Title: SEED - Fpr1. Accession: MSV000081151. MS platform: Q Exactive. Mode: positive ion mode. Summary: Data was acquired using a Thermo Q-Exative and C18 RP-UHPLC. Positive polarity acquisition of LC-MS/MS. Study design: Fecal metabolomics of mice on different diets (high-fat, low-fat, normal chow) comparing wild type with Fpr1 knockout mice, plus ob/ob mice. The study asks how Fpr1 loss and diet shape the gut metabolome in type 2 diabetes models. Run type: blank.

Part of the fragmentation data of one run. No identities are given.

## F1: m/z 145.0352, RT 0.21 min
(56.9652, 38), (62.9294, 34), (84.9598, 999), (85.9632, 31), (97.0076, 44)
(102.9703, 217), (103.9556, 23), (118.9672, 24), (120.9809, 89), (121.9662, 211)
(122.0192, 633)

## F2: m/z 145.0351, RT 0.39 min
(56.9653, 33), (62.9295, 21), (84.9598, 999), (85.9632, 25), (97.0075, 62)
(102.9702, 216), (120.9809, 98), (121.9662, 141), (122.0192, 737)

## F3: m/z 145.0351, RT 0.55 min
(56.9653, 33), (62.9294, 34), (84.9598, 999), (85.9631, 27), (97.0076, 52)
(102.9703, 217), (120.9808, 78), (121.9662, 177), (122.0192, 722)

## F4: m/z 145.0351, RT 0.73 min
(56.9652, 27), (62.9294, 24), (84.9598, 999), (85.9631, 29), (97.0076, 52)
(102.9702, 216), (120.9809, 89), (121.9662, 170), (122.0192, 736)

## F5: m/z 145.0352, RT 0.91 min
(56.9652, 33), (62.9294, 25), (84.9598, 999), (85.9630, 27), (97.0076, 48)
(102.9702, 227), (120.9808, 80), (121.9661, 150), (122.0192, 709)

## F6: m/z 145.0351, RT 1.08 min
(56.9653, 40), (62.9294, 25), (84.9598, 999), (85.9630, 25), (97.0076, 54)
(102.9702, 217), (120.9808, 100), (121.9662, 162), (122.0192, 757)

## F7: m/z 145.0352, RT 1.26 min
(56.9652, 35), (62.9295, 21), (84.9598, 999), (85.9630, 22), (97.0076, 48)
(102.9702, 222), (120.9808, 76), (121.9662, 162), (122.0192, 762)

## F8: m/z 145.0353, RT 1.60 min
(56.9653, 36), (62.9295, 28), (84.9599, 999), (85.9631, 24), (97.0076, 54)
(102.9703, 223), (120.9810, 94), (121.9662, 174), (122.0193, 832)

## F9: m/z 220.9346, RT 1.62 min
(90.9767, 999), (154.0594, 48), (174.9855, 198), (196.9403, 199), (198.0188, 45)

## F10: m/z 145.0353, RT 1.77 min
(56.9653, 36), (62.9294, 54), (81.0146, 21), (84.9598, 999), (85.9632, 26)
(97.0076, 71), (102.9703, 227), (103.9555, 30), (104.0087, 22), (120.9809, 82)
(121.9662, 293), (122.0193, 990)

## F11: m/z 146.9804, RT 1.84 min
(64.9276, 148), (69.0339, 116), (83.0491, 24), (84.9597, 65), (85.0285, 38)
(88.9528, 90), (97.0076, 120), (105.9539, 99), (120.0235, 39), (121.9659, 21)
(122.0191, 79), (122.9697, 22), (123.0224, 39), (123.9644, 999), (124.0149, 413)
(130.0077, 47), (142.0256, 47), (146.9813, 44)

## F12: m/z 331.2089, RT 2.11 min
(149.0593, 116), (177.0564, 17), (233.7503, 14), (308.9001, 17), (313.9184, 16)
(331.2088, 999)

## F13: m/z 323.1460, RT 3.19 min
(64.9777, 60), (87.0441, 83), (129.9876, 46), (251.1245, 82), (255.0584, 194)
(323.1459, 999)

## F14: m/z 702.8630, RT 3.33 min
(66.9680, 47), (90.9766, 622), (104.0508, 53), (134.9414, 59), (158.9633, 450)
(226.9512, 999), (253.8174, 55), (298.0490, 60), (362.9260, 75), (564.5319, 71)
(667.7725, 60)

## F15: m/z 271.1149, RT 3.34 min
(53.9389, 40), (56.9231, 44), (90.9767, 65), (135.0027, 999), (162.9979, 506)
(184.8888, 69), (271.1144, 920)

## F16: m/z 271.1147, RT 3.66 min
(61.0275, 47), (90.9762, 84), (102.0461, 55), (115.9989, 58), (135.0028, 772)
(156.8799, 55), (162.9977, 612), (184.8887, 134), (203.0654, 72), (271.1150, 999)

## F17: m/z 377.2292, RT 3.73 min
(55.8300, 52), (57.0704, 999), (61.1480, 64), (61.2379, 57), (77.4543, 61)
(78.4533, 64), (90.9767, 108), (111.3120, 65), (138.3667, 70), (155.4682, 69)
(156.1384, 632), (187.6376, 75)

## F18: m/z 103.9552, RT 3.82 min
(58.0656, 53), (59.0609, 32), (60.0447, 42), (60.0815, 53), (61.0402, 32)
(62.9294, 999), (64.0161, 329), (91.9981, 35)

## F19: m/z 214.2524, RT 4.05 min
(87.4306, 40), (103.7362, 37), (134.1032, 39), (161.2402, 38), (214.2528, 999)

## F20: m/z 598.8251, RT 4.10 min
(73.0286, 41), (90.9766, 730), (124.9496, 46), (140.0809, 41), (147.1926, 39)
(158.9642, 633), (226.9516, 999)

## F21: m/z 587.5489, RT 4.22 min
(88.1093, 54), (90.9764, 53), (130.1597, 60), (139.9814, 52), (139.9966, 50)
(153.9620, 56), (175.9200, 55), (295.0573, 55), (397.3047, 55), (459.3235, 106)
(587.5485, 999)

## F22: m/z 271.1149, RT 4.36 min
(80.9278, 44), (90.9766, 153), (93.8824, 39), (135.0027, 811), (137.9830, 43)
(162.9975, 430), (163.8587, 40), (184.8887, 65), (203.0664, 60), (225.1102, 55)
(271.1147, 999)

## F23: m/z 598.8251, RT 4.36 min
(90.9765, 999), (104.0562, 43), (158.9640, 826), (226.9510, 902), (340.3373, 41)
(346.4014, 46), (392.3423, 55), (409.7964, 48), (429.7122, 45)

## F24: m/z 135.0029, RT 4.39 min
(64.0116, 128), (64.9277, 999), (91.9239, 169), (94.0652, 251), (96.0978, 145)
(123.9643, 774)

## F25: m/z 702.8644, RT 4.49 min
(57.0611, 45), (59.0497, 73), (64.9779, 53), (87.0442, 59), (87.9334, 48)
(90.9766, 773), (127.9063, 50), (158.9640, 792), (226.9517, 999), (362.9251, 111)
(598.6796, 63)

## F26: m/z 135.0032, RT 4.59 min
(59.9368, 94), (64.9275, 999), (94.0651, 302), (123.9643, 816), (135.0026, 140)

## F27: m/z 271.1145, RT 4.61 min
(71.0328, 41), (85.0205, 39), (87.0022, 37), (90.9765, 96), (135.0031, 709)
(146.8470, 49), (162.9981, 374), (184.8891, 63), (203.0648, 65), (271.1151, 999)

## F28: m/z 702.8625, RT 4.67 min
(55.0328, 29), (90.9765, 546), (158.9642, 573), (226.9310, 59), (226.9516, 999)
(362.9283, 156), (390.3744, 38)

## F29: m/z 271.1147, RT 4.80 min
(51.9137, 29), (58.0010, 27), (68.0508, 26), (90.9768, 72), (135.0029, 672)
(162.9978, 385), (184.8888, 60), (225.1107, 41), (271.1147, 999)

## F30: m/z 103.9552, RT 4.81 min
(59.0609, 99), (60.0448, 25), (62.9294, 999), (64.0162, 425)
